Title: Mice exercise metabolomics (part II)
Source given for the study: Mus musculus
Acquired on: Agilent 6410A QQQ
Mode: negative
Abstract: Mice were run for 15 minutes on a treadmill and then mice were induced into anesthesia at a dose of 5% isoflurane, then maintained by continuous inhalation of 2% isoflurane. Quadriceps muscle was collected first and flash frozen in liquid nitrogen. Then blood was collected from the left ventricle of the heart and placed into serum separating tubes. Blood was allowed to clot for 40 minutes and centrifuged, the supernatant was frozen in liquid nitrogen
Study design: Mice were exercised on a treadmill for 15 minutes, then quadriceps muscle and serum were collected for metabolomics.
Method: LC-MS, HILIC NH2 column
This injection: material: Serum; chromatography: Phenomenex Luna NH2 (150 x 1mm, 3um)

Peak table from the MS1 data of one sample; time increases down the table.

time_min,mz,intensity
18.52,204.919,1.5e3
18.54,173.083,1.6e3
18.57,85.035,1.9e3
18.57,267.078,1.2e3
18.57,214.929,1.1e3
18.59,254.885,1.5e3
18.59,267.074,1.1e3
18.61,248.876,3.1e3
18.61,234.925,1.8e3
18.61,276.865,1.3e3
18.61,224.174,1.1e3
18.61,209.074,1.0e3
18.62,192.960,2.1e3
18.62,134.939,1.3e3
18.64,308.892,1.1e3
18.66,254.889,1.6e3
18.66,230.918,1.3e3
18.67,249.025,2.1e3
18.67,150.954,2.1e3
18.69,514.308,1.1e3
18.71,197.000,1.8e3
18.71,330.902,1.3e3
18.71,250.875,1.0e3
18.74,352.859,1.2e3
18.77,194.912,2.4e3
18.77,308.842,1.8e3
18.77,196.917,1.1e3
18.79,270.937,2.2e3
18.79,133.002,1.2e3
18.79,60.998,1.2e3
18.79,267.073,1.0e3
18.81,186.980,2.4e3
18.81,254.965,1.1e3
18.82,352.863,1.1e3
18.84,233.053,1.3e3
18.86,310.904,2.0e3
18.86,254.884,1.7e3
18.86,135.036,1.2e3
18.86,276.865,1.1e3
18.87,176.988,1.7e3
18.91,234.928,2.4e3
18.91,192.959,2.1e3
18.91,230.866,1.9e3
18.91,212.919,1.8e3
18.91,116.933,1.2e3
18.92,165.031,2.8e3
18.94,176.052,3.0e3
18.96,194.945,2.9e3
18.96,134.940,1.2e3
18.97,283.272,1.8e3
18.99,248.877,3.0e3
18.99,141.023,2.3e3
18.99,249.030,2.1e3
18.99,211.921,1.2e3
18.99,352.857,1.1e3
18.99,274.889,1.1e3
19.02,272.886,1.8e3
19.02,177.047,1.5e3
19.04,294.892,1.2e3
19.04,190.908,1.2e3
19.07,204.921,1.8e3
19.07,214.921,1.4e3
19.09,176.936,1.1e3
19.11,114.933,3.8e3
19.12,121.038,2.3e3
19.12,258.931,2.1e3
19.12,193.061,1.8e3
19.12,192.076,1.0e3
19.16,504.001,2.8e3
19.16,501.938,2.1e3
19.16,308.896,1.0e3
19.17,485.968,2.5e3
19.17,134.054,1.5e3
19.17,335.910,1.1e3
19.21,173.085,1.8e3
19.22,135.040,1.4e3
19.22,370.872,1.3e3
19.22,267.076,1.1e3
19.22,133.002,1.1e3
19.24,156.956,2.8e3
19.24,176.989,1.7e3
19.26,116.970,2.8e3
19.26,308.846,1.6e3
19.27,348.842,1.0e3
19.29,156.953,3.3e3
19.29,234.927,2.4e3
19.31,308.844,1.8e3
19.31,330.905,1.3e3
19.32,249.027,2.4e3
19.32,263.045,1.4e3
19.32,416.276,1.1e3
19.34,254.895,1.1e3
19.36,352.866,1.3e3
19.36,276.865,1.1e3
19.37,174.063,1.0e3
19.39,192.959,1.9e3
19.39,248.976,1.8e3
19.39,294.895,1.4e3
19.41,194.945,3.2e3
19.42,157.128,1.4e3
19.44,98.958,1.3e3
19.46,272.885,2.1e3
19.49,156.993,1.7e3
19.49,370.868,1.2e3
19.51,194.912,2.5e3
19.51,248.979,1.8e3
19.51,224.173,1.2e3
19.52,225.013,2.1e3
19.52,212.919,1.6e3
19.52,174.067,1.2e3
19.52,294.897,1.1e3
19.54,204.921,1.8e3
19.54,177.050,1.5e3
19.54,447.286,1.0e3
19.59,247.056,1.3e3
19.61,176.935,1.1e3
19.61,293.900,1.1e3
19.62,138.948,3.3e3
19.64,380.020,1.1e3
19.66,433.301,2.6e3
19.66,285.106,2.3e3
19.66,192.962,1.9e3
19.67,230.863,1.6e3
19.67,370.872,1.5e3
19.67,294.893,1.2e3
19.69,214.922,1.8e3
19.69,247.051,1.5e3
19.71,253.029,2.0e3
19.71,285.103,1.7e3
19.71,306.083,1.7e3
19.72,345.016,2.4e3
19.72,370.868,1.6e3
19.72,197.002,1.5e3
19.72,274.886,1.5e3
19.74,272.886,1.6e3
19.76,285.053,2.1e3
19.76,338.999,1.4e3
19.77,194.912,2.5e3
19.77,249.029,2.1e3
19.77,212.917,1.7e3
19.81,194.939,3.0e3
19.81,177.048,1.4e3
19.82,194.946,3.0e3
19.84,165.032,2.2e3
19.84,313.937,1.3e3
19.86,209.076,1.1e3
19.86,208.941,1.1e3
19.87,174.065,1.6e3
19.87,294.897,1.5e3
19.87,274.889,1.4e3
19.87,263.045,1.1e3
19.89,236.872,2.2e3
19.91,193.065,1.5e3
19.91,233.052,1.4e3
19.91,330.906,1.3e3
19.92,248.981,1.8e3
19.92,449.296,1.6e3
19.92,137.943,1.4e3
19.92,335.910,1.4e3
19.94,230.868,1.6e3
19.94,293.898,1.6e3
19.94,176.989,1.5e3
19.94,254.894,1.1e3
19.96,272.887,1.8e3
19.96,330.901,1.1e3
19.97,155.068,1.2e3
19.97,171.145,1.0e3
19.99,212.922,1.7e3
19.99,193.062,1.5e3
20.01,310.906,3.5e3
20.02,168.971,1.2e3
20.04,177.047,1.4e3
20.04,157.128,1.4e3
20.04,338.900,1.1e3
20.06,257.934,1.1e3
20.06,267.075,1.0e3
20.07,236.870,2.0e3
20.07,192.958,1.5e3
20.12,177.051,1.7e3
20.12,313.938,1.4e3
20.12,423.280,1.1e3
20.12,338.904,1.1e3
20.16,247.055,1.5e3
20.16,330.907,1.4e3
20.17,209.075,1.1e3
20.21,254.895,1.3e3
20.22,191.029,1.6e3
20.22,294.894,1.5e3
20.22,230.865,1.4e3
20.24,234.930,3.2e3
20.24,186.980,2.5e3
20.24,249.031,2.1e3
20.26,176.990,1.9e3
20.27,137.946,1.3e3
20.29,263.045,1.1e3
20.31,177.050,1.7e3
20.31,211.922,1.3e3
20.32,308.843,1.5e3
20.34,253.029,2.1e3
20.34,426.028,1.8e3
